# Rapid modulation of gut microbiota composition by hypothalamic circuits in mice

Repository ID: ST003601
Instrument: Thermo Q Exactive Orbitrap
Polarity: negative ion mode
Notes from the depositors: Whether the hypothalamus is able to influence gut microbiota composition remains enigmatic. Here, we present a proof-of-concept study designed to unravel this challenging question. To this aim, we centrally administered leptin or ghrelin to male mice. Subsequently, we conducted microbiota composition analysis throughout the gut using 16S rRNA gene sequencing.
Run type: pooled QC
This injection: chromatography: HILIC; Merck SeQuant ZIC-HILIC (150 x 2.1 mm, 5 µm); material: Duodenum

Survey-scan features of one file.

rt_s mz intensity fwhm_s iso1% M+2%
1293 248.922 6.1e4 84 - -
1293 92.929 5.7e4 20 - -
1293 177.954 3.2e4 29 - -
1293 153.901 2.5e4 26 - -
1296 90.991 1.2e5 16 - -
1296 159.987 5.9e4 152 - -
1296 124.892 3.8e4 49 - -
1296 399.276 3.6e4 36 - -
1296 235.926 3.3e4 106 - -
1299 172.942 4.9e4 39 - -
1299 135.972 3.0e4 39 - -
1303 90.982 3.7e5 45 - -
1303 144.925 5.6e4 106 - -
1306 103.041 1.5e5 572 - -
1306 131.073 1.3e5 708 - -
1306 117.057 8.5e4 270 - -
1306 146.973 6.3e4 68 - -
1306 91.097 4.2e4 19 - -
1306 226.909 3.9e4 45 - -
1306 176.844 3.7e4 61 - -
1306 178.921 3.6e4 61 - -
1306 292.987 3.6e4 65 - -
1306 255.922 3.2e4 32 - -
1309 91.027 3.9e5 29 - -
1309 91.991 4.4e4 29 - -
1309 137.037 3.9e4 23 - -
1309 127.041 3.4e4 26 - -
1312 182.997 8.8e4 129 - -
1312 316.921 3.9e4 35 - -
1312 126.021 3.8e4 39 - -
1312 214.954 3.7e4 39 - -
1316 92.975 4.3e5 865 - -
1316 127.941 4.6e4 71 - -
1316 163.930 3.9e4 49 - -
1316 175.026 3.3e4 97 - -
1319 68.996 4.2e5 42 - -
1319 175.982 3.0e4 55 - -
1322 91.011 2.0e5 16 - -
1322 213.911 8.3e4 129 - -
1325 92.035 1.2e5 534 - -
